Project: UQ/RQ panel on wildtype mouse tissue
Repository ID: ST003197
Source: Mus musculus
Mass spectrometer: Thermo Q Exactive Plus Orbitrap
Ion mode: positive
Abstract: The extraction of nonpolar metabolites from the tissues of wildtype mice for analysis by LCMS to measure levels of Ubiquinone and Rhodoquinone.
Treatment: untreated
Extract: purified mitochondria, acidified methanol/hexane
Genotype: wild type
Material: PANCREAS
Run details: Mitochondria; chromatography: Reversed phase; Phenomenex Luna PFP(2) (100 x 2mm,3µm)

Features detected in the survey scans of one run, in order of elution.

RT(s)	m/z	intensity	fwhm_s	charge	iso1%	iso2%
246	968.690	3.5e4	4	1	59	-
246	650.490	2.7e4	9	-	-	-
246	675.499	2.3e4	9	-	-	-
247	600.471	7.8e4	25	-	-	-
247	814.516	4.4e4	4	-	-	-
247	800.558	3.5e4	7	-	-	-
247	826.584	3.4e4	9	-	-	-
247	819.617	3.2e4	7	-	-	-
247	618.430	2.8e4	4	-	-	-
247	605.393	2.4e4	12	-	-	-
247	658.507	7.6e4	20	-	-	-
247	645.496	5.1e4	15	-	-	-
247	879.491	3.5e4	6	1	44	-
247	685.218	2.4e4	6	-	-	-
247	630.463	2.4e4	9	-	-	-
247	842.545	2.3e4	6	-	-	-
247	850.455	2.2e4	7	-	-	-
247	833.442	2.2e4	6	-	-	-
248	878.499	6.7e4	12	-	-	-
248	660.487	5.0e4	14	-	-	-
248	924.664	3.4e4	4	-	-	-
248	621.441	5.5e4	18	-	-	-
248	804.612	4.6e4	11	1	57	-
248	964.727	3.7e4	12	-	-	-
248	775.591	3.4e4	3	-	-	-
248	607.472	3.1e4	8	-	-	-
248	694.529	3.0e4	6	2	54	-
248	649.493	3.0e4	7	-	-	-
248	637.477	2.8e4	10	-	-	-
248	921.708	2.8e4	7	-	-	-
248	853.611	2.2e4	5	-	-	-
248	795.460	2.2e4	11	-	-	-
249	614.481	8.2e4	28	-	-	-
249	665.000	5.4e4	9	-	-	-
249	839.655	4.0e4	2	-	-	-
249	674.503	3.9e4	4	-	-	-
249	625.383	2.3e4	10	-	-	-
250	616.461	6.1e4	13	-	-	-
250	704.522	4.1e4	7	-	-	-
250	802.602	3.6e4	14	-	-	-
250	601.465	7.4e4	4	-	-	-
250	698.535	5.8e4	9	-	-	-
250	840.642	5.3e4	9	-	-	-
250	876.666	4.9e4	15	1	53	-
250	602.463	4.7e4	4	-	-	-
250	635.989	4.6e4	12	2	74	-
250	750.548	4.1e4	9	-	-	-
250	920.700	4.0e4	26	-	-	-
250	693.451	4.0e4	3	-	-	-
250	839.127	3.7e4	15	-	-	-
250	623.452	3.4e4	6	-	-	-
250	608.475	3.3e4	9	-	-	-
250	963.610	3.0e4	4	-	-	-
250	687.383	2.9e4	2	-	-	-
251	632.368	7.5e4	5	-	-	-
251	751.568	7.2e4	9	2	78	-
251	606.473	6.9e4	9	2	58	-
251	832.637	6.5e4	10	-	-	-
251	723.043	5.6e4	5	-	-	-
251	670.516	4.6e4	8	-	-	-
251	781.077	4.5e4	7	-	-	-
251	731.568	4.4e4	4	-	-	-
251	844.609	3.4e4	8	-	-	-
251	824.610	3.3e4	4	-	-	-
251	613.509	3.3e4	19	-	-	-
251	936.557	3.3e4	5	-	-	-
251	697.517	3.2e4	5	-	-	-
251	879.294	2.6e4	4	-	-	-
251	683.514	2.5e4	7	-	-	-
251	727.544	2.5e4	7	-	-	-
251	847.638	2.2e4	8	-	-	-
251	619.458	7.3e4	14	2	75	-
251	676.409	5.8e4	4	-	-	-
251	867.652	5.4e4	9	-	-	-
251	687.547	5.0e4	15	-	-	-
251	610.500	4.5e4	9	-	-	-
251	626.489	4.4e4	9	-	-	-
251	904.704	4.1e4	9	-	-	-
251	888.630	2.6e4	10	-	-	-
252	656.536	7.9e4	9	-	-	-
252	694.028	5.6e4	14	-	-	-
252	810.109	5.0e4	13	-	-	-
252	730.404	4.9e4	7	-	-	-
252	631.475	3.2e4	7	-	-	-
252	801.595	3.1e4	8	-	-	-
252	861.499	2.6e4	13	-	-	-
252	914.642	2.2e4	6	-	-	-
253	736.553	7.1e4	9	-	-	-
253	616.469	6.2e4	17	-	-	-
253	772.612	5.7e4	4	-	-	-
253	665.010	5.5e4	11	1	25	-
253	666.576	2.9e4	6	-	-	-
253	897.167	2.5e4	15	-	-	-
253	918.697	2.5e4	8	-	-	-
253	721.556	2.4e4	6	-	-	-
253	612.506	8.3e4	18	-	-	-
253	635.496	6.1e4	2	-	-	-
253	643.523	6.0e4	12	-	-	-
253	880.649	5.5e4	6	-	-	-
253	781.091	4.9e4	14	-	-	-
253	754.609	3.5e4	6	-	-	-
253	726.561	3.0e4	4	-	-	-
253	718.545	2.8e4	7	-	-	-
254	838.635	7.3e4	14	1	52	-
254	709.499	6.6e4	30	-	-	-
254	956.735	5.7e4	4	-	-	-
254	742.568	4.5e4	7	-	-	-
254	791.550	3.8e4	9	-	-	-
254	952.714	3.6e4	3	-	-	-
254	737.052	2.8e4	8	-	-	-
254	618.476	2.6e4	4	-	-	-
254	643.370	2.4e4	10	-	-	-
255	693.543	7.0e4	14	-	-	-
255	852.626	5.3e4	12	-	-	-
255	750.565	4.3e4	10	-	-	-
255	746.546	3.8e4	3	-	-	-
255	968.671	3.1e4	4	1	75	-
255	868.149	3.1e4	12	-	-	-
255	724.601	2.9e4	4	-	-	-
255	679.007	2.5e4	11	-	-	-
255	954.709	2.5e4	12	-	-	-
255	897.683	2.5e4	12	-	-	-
255	615.591	2.5e4	6	1	50	-
255	947.697	2.5e4	4	-	-	-
255	989.692	2.4e4	14	-	-	-
255	713.552	2.3e4	6	-	-	-
255	922.705	2.3e4	3	-	-	-
255	674.516	7.8e4	5	-	-	-
255	794.086	7.5e4	11	1	35	-
255	751.579	7.1e4	4	-	-	-
255	880.634	6.7e4	7	-	-	-
255	701.545	4.6e4	7	-	-	-
255	912.711	4.6e4	10	-	-	-
255	654.548	4.4e4	2	-	-	-
255	844.622	4.4e4	10	-	-	-
255	860.666	4.3e4	16	-	-	-
255	808.601	4.3e4	5	-	-	-
255	909.683	4.3e4	10	-	-	-
255	774.434	3.9e4	19	-	-	-
255	796.543	3.7e4	7	-	-	-
255	923.619	3.5e4	9	-	-	-
255	699.535	3.0e4	6	-	-	-
255	676.529	2.8e4	6	-	-	-
255	863.648	2.6e4	6	-	-	-
255	945.680	2.5e4	5	-	-	-
255	992.751	2.4e4	7	-	-	-
255	951.642	2.4e4	6	-	-	-
255	929.701	2.4e4	7	-	-	-
255	850.630	2.3e4	6	-	-	-
255	921.732	2.3e4	4	-	-	-
256	822.603	8.2e4	8	2	72	-
256	868.679	5.4e4	12	1	57	-
256	645.506	4.5e4	6	-	-	-
256	806.593	4.5e4	2	-	-	-
256	837.610	4.1e4	5	-	-	-
256	912.699	4.1e4	6	1	58	-
256	625.395	3.9e4	10	-	-	-
256	817.624	3.8e4	4	-	-	-
256	801.611	3.4e4	4	-	-	-
256	840.673	3.4e4	9	-	-	-
256	741.559	3.4e4	7	-	-	-
256	881.295	3.3e4	7	-	-	-
256	685.523	2.8e4	7	-	-	-
256	926.685	2.6e4	5	-	-	-
256	910.168	2.6e4	7	-	-	-
256	818.473	2.3e4	12	-	-	-
256	824.108	2.2e4	12	-	-	-
256	601.476	6.3e4	8	-	-	-
256	714.550	4.8e4	4	-	-	-
256	836.580	4.6e4	3	-	-	-
256	729.561	4.3e4	12	-	-	-
256	705.501	4.0e4	6	-	-	-
256	902.658	3.6e4	6	-	-	-
256	757.588	3.4e4	4	-	-	-
256	881.134	3.4e4	8	2	139	-
256	835.594	3.3e4	9	-	-	-
256	872.641	2.7e4	9	-	-	-
256	819.608	2.6e4	6	-	-	-
256	863.631	2.4e4	13	-	-	-
256	955.728	2.2e4	5	-	-	-
257	851.627	7.0e4	14	-	-	-
257	820.609	4.5e4	14	-	-	-
257	652.560	4.4e4	6	-	-	-
257	715.562	3.7e4	6	-	-	-
257	845.634	3.5e4	12	-	-	-
257	879.285	3.4e4	7	-	-	-
257	884.696	3.2e4	4	-	-	-
257	903.672	2.8e4	9	-	-	-
257	671.523	2.7e4	4	-	-	-
257	627.490	2.7e4	4	-	-	-
257	908.672	2.6e4	6	-	-	-
257	812.658	2.4e4	6	-	-	-
257	861.647	2.4e4	13	-	-	-
257	721.572	2.2e4	10	-	-	-
257	984.743	2.2e4	4	-	-	-
258	824.655	5.4e4	4	-	-	-
258	689.519	4.7e4	10	-	-	-
258	910.680	3.4e4	9	-	-	-
258	992.732	3.0e4	10	-	-	-
258	885.681	2.8e4	9	-	-	-
258	797.658	2.4e4	9	-	-	-
258	728.573	5.3e4	6	-	-	-
258	896.681	5.1e4	5	-	-	-
258	643.362	3.8e4	9	-	-	-
258	879.601	3.2e4	7	-	-	-
258	669.409	3.2e4	4	-	-	-
258	917.685	3.1e4	7	-	-	-
258	781.636	2.7e4	5	-	-	-
258	895.683	2.7e4	10	-	-	-
258	981.711	2.5e4	3	1	85	-
258	603.548	2.3e4	6	-	-	-
259	934.614	6.0e4	4	1	75	-
259	608.557	5.9e4	6	-	-	-
259	746.557	3.7e4	4	-	-	-
259	649.428	3.4e4	5	-	-	-
259	633.991	3.4e4	12	-	-	-
259	859.653	3.3e4	10	-	-	-
259	938.688	3.1e4	7	-	-	-
259	854.563	2.9e4	9	-	-	-
259	916.677	2.9e4	8	-	-	-
259	692.034	4.6e4	10	-	-	-
259	742.587	4.1e4	3	-	-	-
259	753.500	3.8e4	5	-	-	-
259	680.581	3.3e4	6	-	-	-
259	939.700	3.1e4	8	-	-	-
259	800.601	3.1e4	2	-	-	-
259	752.625	2.9e4	3	-	-	-
259	984.763	2.8e4	2	-	-	-
259	798.663	2.3e4	7	-	-	-
259	980.727	2.3e4	6	-	-	-
260	750.074	5.9e4	9	-	-	-
260	873.645	4.7e4	7	-	-	-
260	707.463	4.4e4	3	-	-	-
260	670.528	4.1e4	14	-	-	-
260	618.481	3.2e4	4	-	-	-
260	739.630	2.4e4	12	-	-	-
261	831.641	5.5e4	10	-	-	-
261	630.391	5.0e4	2	-	-	-
261	652.578	4.9e4	2	-	-	-
261	704.519	4.9e4	3	-	-	-
261	813.630	3.7e4	7	-	-	-
261	817.611	3.6e4	10	-	-	-
261	617.474	3.5e4	6	-	-	-
261	649.539	3.3e4	7	-	-	-
261	857.673	2.9e4	4	-	-	-
261	886.687	2.6e4	10	-	-	-
261	914.690	2.5e4	7	-	-	-
261	975.723	2.5e4	6	-	-	-
261	928.704	2.2e4	3	-	-	-
261	611.360	8.4e4	3	-	-	-
261	717.550	6.9e4	7	-	-	-
261	731.552	5.4e4	6	-	-	-
261	615.485	5.0e4	12	-	-	-
261	659.518	4.9e4	8	-	-	-
261	636.555	4.5e4	6	-	-	-
261	625.391	4.4e4	7	-	-	-
261	687.529	3.6e4	7	-	-	-
261	940.735	3.6e4	6	-	-	-
261	897.718	3.3e4	9	-	-	-
261	635.450	3.1e4	8	-	-	-
261	875.651	2.6e4	11	-	-	-
261	933.688	2.3e4	6	-	-	-
262	722.493	7.0e4	10	-	-	-
262	767.512	6.9e4	3	1	75	-
262	643.528	6.7e4	9	-	-	-
262	779.092	6.3e4	7	-	-	-
262	771.600	6.1e4	10	-	-	-
262	732.549	5.7e4	15	-	-	-
262	814.640	5.3e4	12	-	-	-
262	799.619	5.0e4	5	-	-	-
262	758.585	4.6e4	2	-	-	-
262	755.568	4.1e4	5	-	-	-
262	810.565	3.9e4	9	-	-	-
262	737.490	3.3e4	2	-	-	-
262	837.119	3.2e4	7	-	-	-
262	671.536	3.1e4	5	-	-	-
262	833.639	2.6e4	6	-	-	-
262	809.105	2.5e4	8	1	43	-
262	995.698	2.5e4	5	-	-	-
262	911.701	2.4e4	7	-	-	-
262	840.561	2.3e4	11	-	-	-
263	721.055	7.1e4	10	-	-	-
263	746.566	6.0e4	5	-	-	-
263	774.576	4.6e4	8	-	-	-
263	615.623	4.5e4	7	-	-	-
263	622.548	4.5e4	14	1	47	-
263	775.576	3.9e4	12	-	-	-
263	837.128	3.9e4	6	-	-	-
263	904.653	3.6e4	2	1	72	-
263	821.617	3.1e4	12	-	-	-
263	874.632	3.0e4	4	-	-	-
263	834.632	2.3e4	6	-	-	-
263	684.542	7.1e4	7	-	-	-
263	742.576	4.9e4	5	2	53	-
263	621.442	4.3e4	9	-	-	-
263	685.560	4.2e4	5	-	-	-
263	601.450	4.0e4	4	-	-	-
263	887.677	3.8e4	7	-	-	-
263	920.715	3.4e4	8	-	-	-
263	879.587	3.1e4	6	-	-	-
263	842.663	3.0e4	12	-	-	-
263	731.422	2.9e4	18	-	-	-
263	951.683	2.9e4	4	-	-	-
263	974.719	2.8e4	9	-	-	-
263	655.380	2.5e4	12	-	-	-
264	652.568	4.8e4	5	-	-	-
264	733.553	4.7e4	11	-	-	-
264	917.717	4.0e4	3	-	-	-
264	764.571	3.5e4	4	-	-	-
264	892.671	3.1e4	7	-	-	-
264	805.589	3.0e4	7	-	-	-
264	931.685	2.7e4	14	-	-	-
264	893.682	6.4e4	7	2	80	-
264	785.580	5.0e4	3	-	-	-
264	829.618	5.0e4	14	-	-	-
264	676.535	3.6e4	3	-	-	-
264	690.375	3.5e4	4	1	70	-
264	714.568	3.2e4	4	-	-	-
264	708.618	3.1e4	5	-	-	-
264	602.525	2.8e4	3	-	-	-
264	637.565	2.5e4	8	-	-	-
264	903.709	2.3e4	9	-	-	-
265	632.403	6.5e4	6	-	-	-
265	784.574	4.6e4	3	-	-	-
265	722.634	4.1e4	4	-	-	-
265	640.576	3.8e4	6	-	-	-
265	689.377	3.8e4	4	-	-	-
265	866.147	3.5e4	4	-	-	-
265	907.641	3.2e4	8	-	-	-
265	809.675	2.9e4	4	-	-	-
265	930.690	2.6e4	2	-	-	-
265	714.453	2.6e4	2	-	-	-
266	631.417	7.3e4	4	-	-	-
266	641.453	6.2e4	3	-	-	-
266	630.406	5.3e4	2	-	-	-
266	633.415	4.6e4	5	-	-	-
266	673.442	2.4e4	3	-	-	-
266	818.599	6.1e4	7	-	-	-
266	627.418	5.9e4	4	-	-	-
266	800.627	5.0e4	5	-	-	-
266	659.530	5.0e4	5	-	-	-
266	896.736	3.8e4	3	-	-	-
266	869.707	2.9e4	4	-	-	-
266	854.704	2.4e4	8	-	-	-
266	663.579	2.2e4	4	-	-	-
267	712.456	6.5e4	6	-	-	-
267	780.679	4.3e4	4	-	-	-
267	924.755	3.2e4	5	-	-	-
267	699.044	2.9e4	6	-	-	-
267	927.757	2.5e4	7	-	-	-
267	677.034	2.3e4	6	-	-	-
267	688.381	2.3e4	5	-	-	-
267	770.584	7.5e4	4	-	-	-
267	735.536	6.8e4	2	-	-	-
267	728.465	5.8e4	6	-	-	-
267	922.700	5.1e4	7	2	70	-
267	699.413	4.8e4	4	-	-	-
267	676.520	4.2e4	5	-	-	-
267	692.612	3.9e4	15	-	-	-
267	850.695	3.9e4	8	-	-	-
267	654.526	3.8e4	4	-	-	-
267	887.659	3.7e4	4	1	87	-
267	863.608	3.5e4	6	-	-	-
267	826.688	2.8e4	6	-	-	-
267	952.753	2.6e4	4	-	-	-
267	861.497	2.6e4	17	-	-	-
267	611.606	2.2e4	6	-	-	-
267	801.107	2.2e4	4	-	-	-
268	752.506	7.3e4	5	1	51	-
268	630.632	5.5e4	3	-	-	-
268	736.638	5.5e4	7	-	-	-
268	669.419	4.6e4	15	-	-	-
268	759.595	3.8e4	8	-	-	-
268	632.644	3.6e4	9	1	45	-
268	645.505	3.6e4	5	-	-	-
268	977.729	2.5e4	4	-	-	-
268	655.018	2.5e4	5	-	-	-
268	737.490	2.3e4	4	-	-	-
269	678.594	5.1e4	7	1	54	-
269	793.673	4.1e4	3	-	-	-
269	882.735	3.5e4	15	-	-	-
269	902.708	3.2e4	4	-	-	-
269	856.669	3.1e4	2	-	-	-
269	666.612	5.7e4	9	-	-	-
270	864.710	8.3e4	3	-	-	-
270	652.581	8.2e4	2	-	-	-
270	635.378	8.0e4	3	-	-	-
270	696.630	7.0e4	4	-	-	-
270	738.637	6.3e4	17	-	-	-
270	780.695	5.0e4	2	-	-	-
270	751.659	4.4e4	4	-	-	-
270	795.698	4.1e4	4	-	-	-
270	621.549	3.9e4	10	-	-	-
270	617.568	3.7e4	4	-	-	-
270	818.457	3.0e4	6	-	-	-
270	979.769	2.2e4	4	-	-	-
271	716.549	7.9e4	7	-	-	-
271	850.614	6.1e4	5	-	-	-
271	607.573	5.6e4	6	-	-	-
271	984.766	2.5e4	7	-	-	-
